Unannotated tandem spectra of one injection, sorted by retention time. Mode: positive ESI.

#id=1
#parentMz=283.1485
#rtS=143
# Product m/z  INTENSITY
86.066  0.24
95.091  0.33
111.102  0.20
112.122  0.24
123.051  0.24
123.067  0.29
123.102  0.21
128.083  0.19
153.055  0.24
173.141  0.16
185.113  0.17
196.103  0.21
207.074  0.21
207.146  0.16
207.167  0.15
226.213  0.21
239.102  0.21
239.156  0.27
242.010  0.20
243.086  0.20
243.230  0.18
244.146  0.19
247.144  0.28
249.127  0.34
249.155  0.31
250.063  0.16
252.272  0.16
253.082  0.19
261.242  0.34
265.087  0.19
265.112  0.63
265.139  0.17
265.202  0.26
266.159  0.28
267.121  0.27
281.138  1.00

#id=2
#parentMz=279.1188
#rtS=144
# Product m/z  INTENSITY
97.095  0.07
98.029  0.05
113.065  0.04
115.031  0.05
120.064  0.06
120.084  0.12
123.041  0.05
155.983  0.05
166.086  0.06
174.960  0.07
177.063  0.05
184.063  0.07
189.047  0.03
200.086  0.04
201.121  0.05
205.065  0.03
207.133  0.05
222.108  0.02
233.158  0.06
237.022  0.05
243.117  0.15
245.147  0.05
260.138  0.06
261.070  0.06
261.133  0.12
263.051  0.03
263.236  0.04
267.024  0.03
274.119  0.05
277.206  0.03
279.118  1.00

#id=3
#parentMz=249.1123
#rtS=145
# Product m/z  INTENSITY
115.036  0.46
121.105  0.46
143.094  0.75
159.075  0.78
160.057  0.33
163.080  0.35
163.116  0.28
169.070  0.34
170.099  0.38
171.074  0.59
175.076  0.82
176.072  0.43
181.083  0.32
183.101  0.35
187.073  0.72
188.098  0.38
189.005  0.37
189.084  0.36
192.039  0.26
193.056  0.61
203.099  0.48
205.078  0.51
214.107  0.43
216.966  0.09
219.022  0.68
219.095  0.47
221.113  0.35
231.098  1.00
241.074  0.25

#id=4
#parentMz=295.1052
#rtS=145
# Product m/z  INTENSITY
97.030  0.34
103.040  0.71
110.063  0.23
113.067  0.30
115.037  0.85
122.101  0.35
131.045  0.48
133.049  0.56
134.052  0.36
135.045  0.32
140.051  0.36
156.079  0.40
165.069  0.36
169.048  0.33
187.114  0.39
189.004  0.59
194.155  0.13
202.011  0.29
203.103  0.28
224.082  0.45
235.089  0.32
241.067  0.37
241.127  0.45
247.168  0.29
253.075  0.36
259.105  0.17
259.152  0.33
265.110  0.30
276.102  0.34
277.096  0.47
277.179  0.24
283.094  0.32
293.147  1.00

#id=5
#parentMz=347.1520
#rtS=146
# Product m/z  INTENSITY
95.084  0.17
109.098  0.09
139.112  0.11
168.055  0.10
178.089  0.11
180.068  0.11
182.068  0.13
184.080  0.12
185.054  0.11
189.116  0.11
193.080  0.23
199.078  0.10
211.070  1.00
212.125  0.15
215.139  0.13
219.099  0.11
223.084  0.13
225.083  0.25
229.094  0.11
233.098  0.17
248.112  0.13
251.105  0.18
252.948  0.10
253.083  0.20
265.121  0.10
271.095  0.10
275.106  0.18
293.117  0.36
301.069  0.10
301.094  0.10
311.122  0.74
312.127  0.13
327.218  0.12
329.053  0.15
330.218  0.19
347.147  0.21

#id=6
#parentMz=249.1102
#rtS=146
# Product m/z  INTENSITY
83.062  0.05
97.029  0.03
107.056  0.04
115.043  0.03
120.079  0.02
128.060  0.02
156.132  0.03
159.075  0.03
159.088  0.04
161.061  0.04
161.088  0.04
163.073  0.05
171.067  0.02
172.055  0.04
181.077  0.03
187.082  0.06
188.837  0.02
203.066  0.05
204.085  0.03
213.107  0.04
215.067  0.08
218.091  0.03
227.134  0.03
231.083  0.04
231.109  0.02
234.074  0.02
237.024  0.03
238.145  0.03
249.108  1.00

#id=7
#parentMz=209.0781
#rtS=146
# Product m/z  INTENSITY
107.046  0.25
111.074  0.30
119.048  0.18
129.088  0.25
131.049  0.32
145.065  0.39
149.058  0.52
162.101  0.19
166.056  0.12
172.991  0.28
173.095  0.32
191.072  0.05
191.104  0.89
191.148  0.20
193.075  0.31
209.075  1.00

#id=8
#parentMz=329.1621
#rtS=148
# Product m/z  INTENSITY
104.047  0.08
107.049  1.00
108.057  0.09
123.034  0.13
149.094  0.51
151.074  0.07
155.102  0.08
157.064  0.07
163.039  0.07
171.019  0.10
173.057  0.25
173.098  0.10
174.059  0.11
175.041  0.29
185.092  0.11
187.074  0.09
190.057  0.09
198.105  0.08
199.145  0.15
205.121  0.08
207.102  0.10
211.072  0.19
213.093  0.09
215.068  0.08
215.108  0.23
225.115  0.08
233.080  0.12
233.115  0.21
249.109  0.09
257.125  0.08
264.065  0.08
265.123  0.07
266.121  0.10
307.207  0.09
312.135  0.07
327.084  0.27

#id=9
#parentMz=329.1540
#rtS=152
# Product m/z  INTENSITY
87.043  0.04
107.047  1.00
108.049  0.11
127.036  0.05
131.044  0.05
146.049  0.05
149.094  0.47
150.100  0.13
171.082  0.06
171.148  0.06
173.057  0.23
175.039  0.15
176.043  0.05
185.093  0.04
185.112  0.04
186.097  0.05
187.106  0.05
189.086  0.05
197.095  0.09
199.108  0.04
199.142  0.12
205.045  0.05
205.058  0.05
207.093  0.05
215.067  0.07
215.101  0.17
216.072  0.06
233.075  0.23
233.115  0.22
234.073  0.04
257.116  0.09
263.129  0.05
275.125  0.18
276.124  0.06
294.148  0.04
327.081  0.22

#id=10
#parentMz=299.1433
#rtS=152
# Product m/z  INTENSITY
97.024  0.06
133.041  0.06
135.047  0.07
137.064  0.07
145.063  0.08
149.056  0.38
159.109  0.05
173.053  0.10
173.095  0.25
174.095  0.11
181.059  0.09
183.071  0.05
185.056  0.05
186.962  0.05
187.075  0.13
191.103  0.29
194.157  0.06
203.068  0.48
203.104  0.20
204.068  0.11
209.121  0.09
227.101  0.10
239.130  0.09
239.229  0.08
245.111  1.00
246.115  0.08
257.242  0.07
258.245  0.07
263.120  0.31
264.125  0.07
276.008  0.05
279.138  0.09
281.134  0.09
297.162  0.55
297.225  0.05
299.142  0.36

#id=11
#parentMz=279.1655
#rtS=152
# Product m/z  INTENSITY
86.094  0.54
87.095  0.09
99.043  0.16
133.046  0.19
136.064  0.11
140.114  0.23
155.894  0.04
161.968  0.09
166.081  0.08
166.867  0.04
167.096  0.12
173.089  0.16
175.068  0.09
177.097  0.17
190.070  0.14
201.042  0.19
201.143  0.03
211.065  0.15
220.015  0.16
225.083  0.10
228.049  0.08
232.111  0.15
233.129  0.09
233.160  0.13
234.983  0.29
235.029  0.12
236.060  0.03
239.056  0.11
239.988  0.11
243.158  0.12
250.072  0.08
263.118  0.09
263.157  0.14
264.070  0.04
277.224  0.09
279.164  1.00

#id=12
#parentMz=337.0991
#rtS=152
# Product m/z  INTENSITY
95.056  0.07
135.093  0.08
143.107  0.11
164.034  0.10
166.079  0.07
176.107  0.10
181.084  0.05
192.041  0.02
199.146  0.07
237.017  0.05
239.093  0.06
246.068  0.08
247.129  0.10
262.152  0.07
267.184  0.06
277.148  0.07
299.075  0.03
301.164  0.04
310.080  0.02
313.148  0.05
318.185  0.05
319.197  0.07
320.160  0.05
335.158  0.10
335.212  0.07
337.100  1.00

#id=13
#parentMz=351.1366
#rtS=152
# Product m/z  INTENSITY
85.031  0.15
148.053  0.11
156.103  0.16
177.095  0.14
187.106  0.08
195.140  0.06
197.070  0.10
216.125  0.06
221.060  0.15
223.083  0.05
249.046  0.12
255.126  0.09
262.065  0.08
267.133  0.08
275.122  0.04
293.129  0.07
297.158  0.07
299.092  0.08
299.165  0.09
327.165  0.12
349.158  0.07
349.191  0.09
349.258  0.09
351.138  1.00

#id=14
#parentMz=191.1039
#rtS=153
# Product m/z  INTENSITY
93.068  0.08
96.082  0.02
119.045  0.06
119.081  0.07
121.022  0.05
124.109  0.08
131.045  0.24
145.064  0.07
145.080  0.06
149.059  0.50
150.058  0.06
157.087  0.02
163.068  0.07
167.973  0.07
168.985  0.06
173.093  0.44
178.966  0.04
183.061  0.01
191.102  1.00

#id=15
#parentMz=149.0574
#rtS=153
# Product m/z  INTENSITY
103.042  0.56
103.058  0.78
105.956  0.86
107.039  0.78
120.055  0.33
121.073  1.00

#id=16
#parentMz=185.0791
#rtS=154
# Product m/z  INTENSITY
97.980  0.50
110.025  0.47
115.052  0.61
124.058  0.23
148.080  0.42
153.054  0.72
154.059  0.49
157.066  0.27
157.097  0.58
161.962  0.49
166.125  0.27
167.108  1.00
168.108  0.23
168.210  0.13
170.043  0.94
170.060  0.78
181.153  0.28

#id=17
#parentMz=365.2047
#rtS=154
# Product m/z  INTENSITY
107.044  0.60
107.081  0.68
116.073  0.93
139.059  0.80
143.087  0.63
158.087  0.76
175.136  0.56
179.094  0.55
181.068  0.45
197.095  0.55
206.123  0.85
208.075  0.93
209.164  0.71
210.144  0.74
223.057  0.54
223.082  0.87
225.060  0.76
233.085  0.49
237.015  0.46
246.088  0.74
246.140  0.66
269.144  0.71
270.025  0.86
295.035  0.63
304.128  1.00
305.161  0.46
311.099  0.56
311.211  0.60
329.121  0.58
334.152  0.47
341.225  0.69
346.149  0.67
346.261  0.74
347.176  0.49
349.172  0.49
363.218  0.74

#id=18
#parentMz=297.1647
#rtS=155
# Product m/z  INTENSITY
89.055  0.06
99.041  0.08
109.065  0.08
110.069  0.08
123.040  0.08
127.035  0.11
139.111  0.12
151.048  0.11
162.104  0.11
165.080  0.12
170.037  0.06
172.992  0.05
186.092  0.12
187.108  0.07
190.128  0.08
203.075  0.13
216.147  0.06
221.223  0.08
229.058  0.08
234.985  0.06
237.232  0.06
238.095  0.06
239.236  0.12
251.060  0.08
255.029  0.08
255.141  0.10
255.223  0.12
257.239  0.07
258.238  0.09
275.257  0.09
277.097  0.10
279.139  0.17
281.178  0.11
295.106  0.17
295.157  0.14
297.163  1.00

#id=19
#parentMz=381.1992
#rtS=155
# Product m/z  INTENSITY
103.061  0.05
107.091  0.06
133.049  0.07
139.049  0.04
139.109  0.04
143.106  0.05
167.066  0.07
172.095  0.04
174.066  0.04
177.054  0.05
181.088  0.04
182.062  0.06
183.117  0.06
189.086  0.04
193.096  0.05
195.094  0.06
203.110  0.06
209.078  0.04
228.061  0.05
230.145  0.06
237.108  0.06
261.148  0.04
273.127  0.05
277.147  0.04
300.095  0.06
313.142  0.04
326.206  0.04
336.140  0.06
345.178  0.06
361.171  0.05
362.179  0.06
363.092  0.04
363.190  0.11
364.187  0.06
379.179  0.09
381.200  1.00

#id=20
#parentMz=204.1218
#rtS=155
# Product m/z  INTENSITY
111.078  0.13
120.079  0.27
129.093  0.15
132.102  0.12
154.994  0.23
158.114  1.00
171.073  0.12
185.059  0.14
185.093  0.14
186.108  0.21
187.109  0.11
204.120  0.61

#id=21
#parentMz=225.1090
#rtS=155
# Product m/z  INTENSITY
97.069  0.22
99.045  0.06
107.043  0.19
118.084  0.20
123.076  0.15
123.113  0.36
127.109  0.19
149.089  0.18
150.073  0.16
153.091  0.15
161.060  0.12
161.125  0.23
162.096  0.13
163.110  0.17
165.083  0.16
181.045  0.16
189.122  0.29
189.161  0.21
200.985  0.14
207.062  0.19
207.138  0.76
217.067  0.22
225.106  1.00

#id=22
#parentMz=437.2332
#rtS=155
# Product m/z  INTENSITY
98.975  0.17
105.070  0.16
109.033  0.28
134.059  0.23
139.050  0.18
145.045  0.16
145.079  0.20
172.056  0.14
175.117  0.16
177.094  0.21
186.069  0.23
194.105  0.18
197.006  0.16
217.086  0.17
233.072  0.28
249.147  0.14
250.071  0.15
251.095  0.15
255.132  0.15
259.106  0.15
265.150  0.22
281.174  0.20
285.117  0.20
286.040  0.15
288.134  0.17
307.114  0.17
347.178  0.21
351.153  0.15
359.135  0.14
361.229  0.15
403.157  0.14
403.206  0.30
434.260  0.18
435.205  0.16
435.265  0.18
437.227  1.00

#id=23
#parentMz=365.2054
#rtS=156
# Product m/z  INTENSITY
109.063  0.06
121.087  0.08
139.049  0.12
149.095  0.07
161.108  0.10
165.131  0.06
167.066  0.09
182.080  0.08
192.074  0.07
201.118  0.08
201.162  0.09
203.091  0.06
204.080  0.06
206.017  0.08
249.116  0.06
259.066  0.08
259.105  0.07
266.153  0.07
267.094  0.07
271.091  0.07
281.150  0.08
283.141  0.06
299.147  0.11
302.177  0.06
318.106  0.07
327.159  0.12
328.175  0.10
329.183  0.10
330.205  0.08
347.120  0.07
347.163  0.06
347.191  0.08
363.030  0.06
363.184  0.10
363.288  0.09
365.205  1.00

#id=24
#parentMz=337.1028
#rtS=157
# Product m/z  INTENSITY
85.031  0.07
87.099  0.06
98.097  0.05
130.050  0.04
139.047  0.06
140.053  0.08
144.099  0.05
147.070  0.06
176.053  0.06
179.114  0.06
241.065  0.05
257.133  0.04
277.213  0.07
290.135  0.05
292.170  0.06
298.108  0.06
301.156  0.04
319.195  0.03
320.148  0.03
321.161  0.05
329.220  0.04
337.101  1.00

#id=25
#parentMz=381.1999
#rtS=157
# Product m/z  INTENSITY
107.084  0.04
139.049  0.06
140.048  0.05
143.099  0.05
164.077  0.03
169.085  0.03
179.116  0.03
181.049  0.03
189.084  0.05
191.083  0.04
196.081  0.04
197.077  0.03
207.102  0.05
211.044  0.03
219.104  0.03
220.052  0.02
238.100  0.05
249.116  0.05
251.165  0.03
277.120  0.04
304.044  0.03
307.151  0.03
320.164  0.06
323.137  0.03
327.107  0.03
343.154  0.03
343.268  0.04
345.192  0.06
360.249  0.03
362.185  0.04
363.138  0.03
363.200  0.11
364.193  0.05
379.181  0.09
379.219  0.04
381.195  1.00

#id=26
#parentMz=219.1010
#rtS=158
# Product m/z  INTENSITY
125.091  0.07
137.054  0.05
141.071  0.06
163.076  0.11
169.061  0.06
170.064  0.08
174.066  0.03
175.069  0.05
186.067  0.05
189.095  0.14
190.091  0.07
191.066  0.02
191.102  0.07
191.115  0.07
201.101  0.10
202.108  0.11
219.098  1.00

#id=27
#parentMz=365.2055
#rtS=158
# Product m/z  INTENSITY
101.064  0.04
121.062  0.08
134.097  0.06
140.118  0.05
150.122  0.03
163.147  0.04
167.070  0.04
167.142  0.04
171.082  0.07
176.074  0.04
181.094  0.06
183.107  0.05
193.015  0.04
209.154  0.05
211.096  0.04
234.123  0.06
235.129  0.05
255.098  0.04
268.054  0.04
272.176  0.04
285.158  0.03
287.095  0.04
291.098  0.03
319.145  0.06
323.133  0.03
324.153  0.03
328.179  0.07
329.188  0.09
331.183  0.05
346.113  0.04
347.185  0.13
348.214  0.05
355.048  0.04
363.142  0.05
363.188  0.17
365.205  1.00

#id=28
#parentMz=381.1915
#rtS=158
# Product m/z  INTENSITY
106.090  0.21
112.111  0.17
121.040  0.31
129.101  0.16
133.070  0.22
139.056  0.25
140.052  0.16
141.083  0.31
153.069  0.19
163.069  0.27
179.083  0.19
194.092  0.26
197.083  1.00
197.153  0.17
203.105  0.14
207.101  0.39
209.079  0.22
210.126  0.25
219.079  0.18
219.108  0.18
221.078  0.18
227.102  0.17
229.070  0.19
230.146  0.15
232.138  0.15
311.071  0.15
311.186  0.15
335.094  0.15
337.165  0.20
346.179  0.16
361.118  0.16
363.150  0.19
363.187  0.35
365.204  0.36
367.090  0.17
379.184  0.22

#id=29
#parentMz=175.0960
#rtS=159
# Product m/z  INTENSITY
95.086  0.33
111.086  0.91
111.967  0.36
113.968  0.36
129.085  0.28
131.073  0.28
157.086  1.00

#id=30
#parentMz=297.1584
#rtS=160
# Product m/z  INTENSITY
137.062  0.29
143.085  0.31
146.073  0.31
161.083  0.28
174.957  0.37
179.052  0.63
181.047  0.32
191.143  0.31
199.051  0.28
199.076  0.49
206.035  0.28
211.072  0.93
213.097  0.34
235.068  0.32
235.148  0.34
236.161  0.49
237.089  0.28
239.238  0.34
241.062  0.32
242.223  0.36
248.193  0.41
249.098  0.45
251.099  0.37
255.230  0.60
257.310  0.47
258.081  0.41
268.045  0.35
270.095  0.32
277.116  0.36
279.088  0.40
279.134  1.00
280.155  0.41
280.998  0.33
281.133  0.29
282.109  0.40
295.117  0.52

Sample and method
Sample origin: Homo sapiens
Instrument: maXis
Study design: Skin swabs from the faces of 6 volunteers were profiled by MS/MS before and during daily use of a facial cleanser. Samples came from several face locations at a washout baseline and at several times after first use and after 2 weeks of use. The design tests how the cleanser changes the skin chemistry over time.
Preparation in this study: Skin swabs from face locations; LC-MS/MS on a maXis QTOF instrument.
Treatment: no cleanser (washout, water only)
Time: end of washout, week 4
Material: facial skin swab
Study: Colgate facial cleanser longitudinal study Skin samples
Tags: Facial cleanser, skin, temporal
